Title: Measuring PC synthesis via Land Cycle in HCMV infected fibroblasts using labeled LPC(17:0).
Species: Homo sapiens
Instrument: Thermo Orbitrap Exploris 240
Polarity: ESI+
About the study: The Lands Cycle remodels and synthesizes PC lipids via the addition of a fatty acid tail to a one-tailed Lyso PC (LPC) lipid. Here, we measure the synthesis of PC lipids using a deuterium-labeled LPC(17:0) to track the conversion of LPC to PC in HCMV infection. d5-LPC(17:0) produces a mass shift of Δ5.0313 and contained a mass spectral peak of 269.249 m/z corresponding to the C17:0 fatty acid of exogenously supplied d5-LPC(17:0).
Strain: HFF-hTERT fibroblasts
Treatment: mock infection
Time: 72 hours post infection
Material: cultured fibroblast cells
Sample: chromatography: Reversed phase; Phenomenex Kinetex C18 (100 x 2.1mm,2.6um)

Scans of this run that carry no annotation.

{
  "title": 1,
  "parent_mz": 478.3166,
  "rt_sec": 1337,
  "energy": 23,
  "MZ": [65.072,100.121,167.918,199.788,202.078,228.956,228.969,305.162,340.908,464.878],
  "i": [19,19,19,21,100,23,43,21,18,17]
}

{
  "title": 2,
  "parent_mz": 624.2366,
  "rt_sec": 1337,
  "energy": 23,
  "MZ": [85.050,120.152,121.030,125.947,164.920,202.078,203.082,228.962,229.124,328.804],
  "i": [19,19,23,18,26,100,22,37,23,21]
}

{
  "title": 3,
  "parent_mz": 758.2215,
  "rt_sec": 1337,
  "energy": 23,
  "MZ": [88.978,149.045,167.055,184.074,221.084,225.043,239.095,281.051,295.102,299.062,322.744,341.017,355.069,359.029,385.835,415.036,429.089,502.774,503.107,542.454,645.536,758.218],
  "i": [6,10,7,6,23,12,13,41,9,100,5,24,47,39,5,41,83,4,70,5,5,7]
}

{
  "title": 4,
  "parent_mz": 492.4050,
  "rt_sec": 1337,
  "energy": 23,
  "MZ": [60.886,66.939,77.101,84.032,100.951,142.169,182.074,228.970,384.046],
  "i": [72,60,60,65,62,60,57,100,69]
}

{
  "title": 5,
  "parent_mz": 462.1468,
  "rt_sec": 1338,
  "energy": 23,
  "MZ": [65.952,88.936,167.851,198.128,228.961,390.122],
  "i": [60,60,66,61,100,55]
}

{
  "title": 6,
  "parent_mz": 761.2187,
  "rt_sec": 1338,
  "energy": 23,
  "MZ": [155.190,184.073,201.004,228.960,239.197,282.052,299.062,301.060,334.966,355.069,356.069,430.090,431.090,432.089,452.030,506.106],
  "i": [17,100,15,24,15,18,40,29,18,18,16,24,18,15,16,25]
}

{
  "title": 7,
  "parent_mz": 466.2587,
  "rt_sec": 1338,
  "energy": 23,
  "MZ": [52.979,57.028,66.306,73.213,75.156,84.232,107.552,108.267,109.294,133.198,228.963],
  "i": [54,60,53,57,54,58,67,61,64,55,100]
}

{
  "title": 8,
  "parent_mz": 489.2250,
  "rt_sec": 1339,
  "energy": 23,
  "MZ": [151.911,228.968,352.948,363.809,400.986,489.225],
  "i": [2,4,3,2,2,100]
}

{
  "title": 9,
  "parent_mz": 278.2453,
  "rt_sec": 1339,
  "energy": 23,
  "MZ": [92.904,115.969,132.950,228.967,278.246],
  "i": [34,46,41,87,100]
}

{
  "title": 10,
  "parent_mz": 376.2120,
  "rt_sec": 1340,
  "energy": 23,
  "MZ": [88.978,95.934,121.131,147.064,228.971,331.949,376.212],
  "i": [49,43,53,48,61,55,100]
}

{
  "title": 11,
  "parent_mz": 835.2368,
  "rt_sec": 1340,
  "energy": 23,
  "MZ": [104.884,202.089,356.070,357.067,465.329,559.944,565.646,618.016,732.770,745.770,747.488,748.496],
  "i": [18,39,29,36,21,20,20,24,21,22,100,57]
}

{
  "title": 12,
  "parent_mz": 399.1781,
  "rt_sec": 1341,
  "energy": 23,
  "MZ": [83.064,99.046,228.964,399.178],
  "i": [1,1,2,100]
}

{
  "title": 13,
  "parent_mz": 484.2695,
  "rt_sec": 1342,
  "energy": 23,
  "MZ": [184.933,217.937,228.971,236.815,484.275],
  "i": [17,15,20,19,100]
}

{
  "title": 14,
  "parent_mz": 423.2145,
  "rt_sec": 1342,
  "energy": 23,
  "MZ": [89.060,228.977,280.114,318.792,363.789,363.817,364.793,381.800,423.214],
  "i": [4,3,3,6,45,4,4,19,100]
}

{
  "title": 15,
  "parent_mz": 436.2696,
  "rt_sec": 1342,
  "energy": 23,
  "MZ": [50.937,102.069,202.089,228.935,228.963],
  "i": [55,58,100,57,54]
}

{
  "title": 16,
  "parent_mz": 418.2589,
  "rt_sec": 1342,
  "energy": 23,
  "MZ": [58.966,65.892,65.894,72.924,88.978,99.065,109.095,167.887,202.089,228.956,228.970],
  "i": [32,31,35,32,40,29,38,31,60,39,100]
}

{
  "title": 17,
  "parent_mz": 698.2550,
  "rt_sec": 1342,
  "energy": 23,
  "MZ": [130.822,164.921,228.969,285.294,294.186,295.102,409.228,491.849,562.749],
  "i": [84,100,93,67,72,80,77,69,85]
}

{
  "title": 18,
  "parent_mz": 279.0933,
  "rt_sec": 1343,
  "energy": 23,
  "MZ": [55.974,57.013,143.127,211.873,228.958,279.093],
  "i": [5,5,5,5,5,100]
}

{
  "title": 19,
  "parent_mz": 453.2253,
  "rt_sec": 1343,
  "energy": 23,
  "MZ": [96.964,142.139,228.965,236.728,259.716,377.393,453.224],
  "i": [11,11,13,12,12,11,100]
}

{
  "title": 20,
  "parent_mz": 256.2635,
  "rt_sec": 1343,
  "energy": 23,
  "MZ": [256.184,256.263],
  "i": [1,100]
}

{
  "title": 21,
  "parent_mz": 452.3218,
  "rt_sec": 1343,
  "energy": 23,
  "MZ": [53.238,54.373,56.866,67.352,106.081,115.063,115.392,179.485,224.625,318.608],
  "i": [87,97,77,99,97,82,96,100,100,96]
}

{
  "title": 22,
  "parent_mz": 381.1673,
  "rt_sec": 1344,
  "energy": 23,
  "MZ": [56.924,66.927,228.963,257.859,381.167],
  "i": [4,4,6,4,100]
}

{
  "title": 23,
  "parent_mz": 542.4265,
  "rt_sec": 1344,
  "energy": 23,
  "MZ": [71.086,133.086,133.922,175.985,257.318,503.107],
  "i": [77,93,100,82,87,94]
}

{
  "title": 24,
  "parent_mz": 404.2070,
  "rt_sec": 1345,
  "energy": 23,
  "MZ": [67.055,112.877,143.037,156.957,175.082,370.140,396.705],
  "i": [100,93,96,76,75,84,72]
}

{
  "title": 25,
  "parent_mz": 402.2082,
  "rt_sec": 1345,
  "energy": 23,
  "MZ": [52.931,64.991,78.955,95.126,205.043,228.963,272.897,312.364],
  "i": [30,28,27,29,30,100,28,32]
}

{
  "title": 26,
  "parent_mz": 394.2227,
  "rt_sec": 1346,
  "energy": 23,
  "MZ": [51.041,69.884,72.986,78.106,151.068,174.186,198.985,228.966,265.705,267.803,288.795,295.033,307.381],
  "i": [43,55,43,43,41,42,42,100,41,40,58,45,43]
}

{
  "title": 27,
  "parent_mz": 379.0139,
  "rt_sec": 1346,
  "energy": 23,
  "MZ": [55.026,61.971,80.994,95.904,104.052,122.936,228.964],
  "i": [67,56,86,72,66,63,100]
}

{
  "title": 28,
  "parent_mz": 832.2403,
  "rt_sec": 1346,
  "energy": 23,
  "MZ": [120.965,203.070,206.219,221.085,281.051,299.062,355.070,358.308,359.030,415.037,429.090,556.437],
  "i": [8,8,7,11,13,28,100,7,15,17,14,9]
}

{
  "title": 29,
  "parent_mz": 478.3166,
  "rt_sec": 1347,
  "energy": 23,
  "MZ": [57.007,88.978,115.837,131.004,179.217,202.089,228.968,240.175,336.056,415.268,439.766,454.470],
  "i": [35,59,37,46,40,65,100,39,37,38,43,39]
}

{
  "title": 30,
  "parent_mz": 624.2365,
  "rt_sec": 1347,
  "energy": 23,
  "MZ": [83.935,115.836,202.089,228.972,304.908],
  "i": [63,49,100,89,64]
}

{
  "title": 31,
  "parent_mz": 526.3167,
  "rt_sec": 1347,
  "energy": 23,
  "MZ": [75.976,78.961,113.013,204.838,228.967,417.016,489.084],
  "i": [59,57,59,70,100,65,67]
}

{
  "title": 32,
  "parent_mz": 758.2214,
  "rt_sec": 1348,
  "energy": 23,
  "MZ": [149.045,167.056,184.074,221.085,225.043,228.960,228.972,239.096,281.051,281.069,299.062,341.018,342.283,355.070,359.029,415.036,429.089,444.084,475.005,503.106,758.225],
  "i": [13,9,5,27,10,6,7,13,50,7,100,14,5,41,35,38,67,5,5,51,9]
}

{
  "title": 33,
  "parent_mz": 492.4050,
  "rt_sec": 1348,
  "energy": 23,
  "MZ": [53.981,72.885,113.900,119.058,151.816,178.100,228.959,228.972,274.971,339.141,470.477],
  "i": [75,58,64,62,76,69,74,100,65,64,76]
}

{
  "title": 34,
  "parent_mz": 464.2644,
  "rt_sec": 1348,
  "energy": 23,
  "MZ": [55.913,202.089,221.169,224.060,228.971,460.387],
  "i": [33,57,35,42,100,40]
}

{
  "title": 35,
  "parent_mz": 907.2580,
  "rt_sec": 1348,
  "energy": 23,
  "MZ": [115.894,164.921,218.120,228.970,229.026,285.224,356.069,429.091,732.060,890.085],
  "i": [84,90,77,90,76,70,83,100,78,100]
}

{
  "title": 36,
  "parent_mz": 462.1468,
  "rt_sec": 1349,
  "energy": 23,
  "MZ": [228.969,274.835,433.123,441.335],
  "i": [100,43,40,43]
}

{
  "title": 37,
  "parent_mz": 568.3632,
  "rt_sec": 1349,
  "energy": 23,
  "MZ": [91.931,104.037,228.959,294.244,335.020,430.163,436.788],
  "i": [59,63,100,66,56,57,63]
}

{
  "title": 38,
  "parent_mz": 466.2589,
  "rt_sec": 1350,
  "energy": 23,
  "MZ": [50.985,52.013,57.089,82.022,111.895,173.910,228.939,228.958,361.084],
  "i": [84,75,68,80,86,88,76,94,100]
}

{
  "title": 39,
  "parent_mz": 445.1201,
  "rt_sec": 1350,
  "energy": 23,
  "MZ": [130.876,166.217,228.964,293.039],
  "i": [64,79,100,64]
}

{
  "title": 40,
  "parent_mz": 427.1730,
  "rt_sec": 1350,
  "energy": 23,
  "MZ": [80.963,202.077,203.081,228.965,412.969,417.660,427.173],
  "i": [9,50,9,13,9,9,100]
}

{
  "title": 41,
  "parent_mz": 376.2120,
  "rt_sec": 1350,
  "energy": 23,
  "MZ": [64.960,88.978,202.077,203.081,228.960,277.899,345.051,376.213],
  "i": [17,22,100,22,25,19,17,34]
}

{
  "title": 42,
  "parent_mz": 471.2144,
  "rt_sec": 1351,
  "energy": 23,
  "MZ": [60.982,144.991,200.253,202.078,228.965,389.988,471.214],
  "i": [14,11,13,76,20,12,100]
}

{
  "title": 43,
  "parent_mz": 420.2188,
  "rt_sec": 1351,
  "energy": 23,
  "MZ": [65.040,175.897,202.077,228.965,295.205,320.875,342.128],
  "i": [18,18,100,24,18,21,20]
}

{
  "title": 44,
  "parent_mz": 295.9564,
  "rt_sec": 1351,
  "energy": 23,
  "MZ": [51.988,101.131,120.878,202.078,221.815,228.959,238.751],
  "i": [24,20,22,100,24,23,22]
}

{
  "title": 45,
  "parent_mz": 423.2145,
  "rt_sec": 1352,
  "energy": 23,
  "MZ": [54.915,80.096,142.004,156.010,160.143,202.077,203.082,228.962,290.318,423.214],
  "i": [4,4,4,4,4,20,5,6,4,100]
}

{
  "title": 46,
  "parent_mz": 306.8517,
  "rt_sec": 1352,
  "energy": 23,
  "MZ": [62.903,107.113,149.073,164.920,196.124,202.078,306.852],
  "i": [8,8,7,100,8,49,80]
}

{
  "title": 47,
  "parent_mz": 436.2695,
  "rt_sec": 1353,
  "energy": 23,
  "MZ": [71.934,164.920,167.050,228.969,301.364,318.758,381.740,421.188],
  "i": [55,100,48,89,47,48,47,47]
}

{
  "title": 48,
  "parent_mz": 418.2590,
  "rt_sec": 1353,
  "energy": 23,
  "MZ": [51.029,73.974,228.962,282.750,284.762,288.113,367.868],
  "i": [47,40,100,43,44,41,38]
}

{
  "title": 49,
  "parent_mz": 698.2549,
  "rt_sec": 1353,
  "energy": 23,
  "MZ": [108.120,157.065,170.883,217.992,228.958,228.970,368.275,404.460,412.215,618.372,662.988],
  "i": [52,53,44,60,58,100,51,47,50,59,55]
}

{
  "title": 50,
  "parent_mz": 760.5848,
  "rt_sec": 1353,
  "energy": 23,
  "MZ": [149.045,164.921,184.074,202.066,281.051,282.053,283.048,299.062,300.063,301.059,355.070,356.074,357.069,359.030,361.028,415.037,416.038,417.036,430.091,431.088,503.108,505.106],
  "i": [25,32,76,35,85,24,25,100,35,64,58,40,27,34,33,47,49,57,52,73,42,85]
}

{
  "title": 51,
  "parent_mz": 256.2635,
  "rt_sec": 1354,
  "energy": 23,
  "MZ": [256.184,256.263],
  "i": [1,100]
}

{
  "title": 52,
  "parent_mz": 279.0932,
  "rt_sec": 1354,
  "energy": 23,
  "MZ": [65.068,71.955,94.120,202.066,216.932,228.961,228.974,272.178,279.093],
  "i": [5,5,5,8,4,10,6,5,100]
}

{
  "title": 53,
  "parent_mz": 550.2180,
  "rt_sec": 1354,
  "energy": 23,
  "MZ": [75.069,153.970,274.283,288.121,365.696,373.924,392.263,463.101,489.787],
  "i": [78,85,71,85,77,79,92,100,73]
}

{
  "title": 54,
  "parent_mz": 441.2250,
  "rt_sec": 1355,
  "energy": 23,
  "MZ": [70.005,78.106,85.881,126.847,441.224],
  "i": [2,2,2,2,100]
}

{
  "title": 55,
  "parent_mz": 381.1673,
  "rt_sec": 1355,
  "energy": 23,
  "MZ": [75.093,171.886,381.167],
  "i": [3,4,100]
}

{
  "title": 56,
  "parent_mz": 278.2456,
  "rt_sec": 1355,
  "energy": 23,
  "MZ": [69.945,228.972,278.246],
  "i": [58,68,100]
}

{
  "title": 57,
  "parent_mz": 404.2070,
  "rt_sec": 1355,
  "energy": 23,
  "MZ": [86.091,88.978,89.118,126.892,166.978,208.110,224.050,245.835,318.072,337.109],
  "i": [89,82,84,88,98,100,89,98,94,87]
}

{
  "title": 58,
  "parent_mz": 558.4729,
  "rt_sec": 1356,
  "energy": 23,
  "MZ": [59.407,69.864,76.571,76.678,78.503,101.128,127.989,228.964,294.410],
  "i": [62,62,77,66,70,77,76,100,62]
}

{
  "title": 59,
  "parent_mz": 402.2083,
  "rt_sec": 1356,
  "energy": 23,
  "MZ": [63.895,185.996,228.961,228.974,277.146,318.771,328.731,339.368],
  "i": [53,49,100,46,50,48,51,47]
}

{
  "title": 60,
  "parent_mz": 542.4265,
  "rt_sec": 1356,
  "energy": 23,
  "MZ": [57.994,64.936,102.953,108.880,205.008,228.964],
  "i": [87,79,89,83,80,100]
}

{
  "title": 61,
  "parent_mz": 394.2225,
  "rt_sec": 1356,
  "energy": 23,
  "MZ": [96.072,153.009,158.143,176.220,198.890,228.967,312.832],
  "i": [55,53,52,53,54,100,52]
}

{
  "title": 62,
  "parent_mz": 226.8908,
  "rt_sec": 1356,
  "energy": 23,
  "MZ": [65.075,123.108,155.009,175.879],
  "i": [77,78,82,100]
}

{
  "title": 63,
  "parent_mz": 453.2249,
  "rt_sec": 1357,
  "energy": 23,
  "MZ": [55.036,65.986,76.018,86.930,89.097,91.960,153.990,174.152,249.912,282.933,453.225],
  "i": [22,19,23,16,22,17,17,18,18,19,100]
}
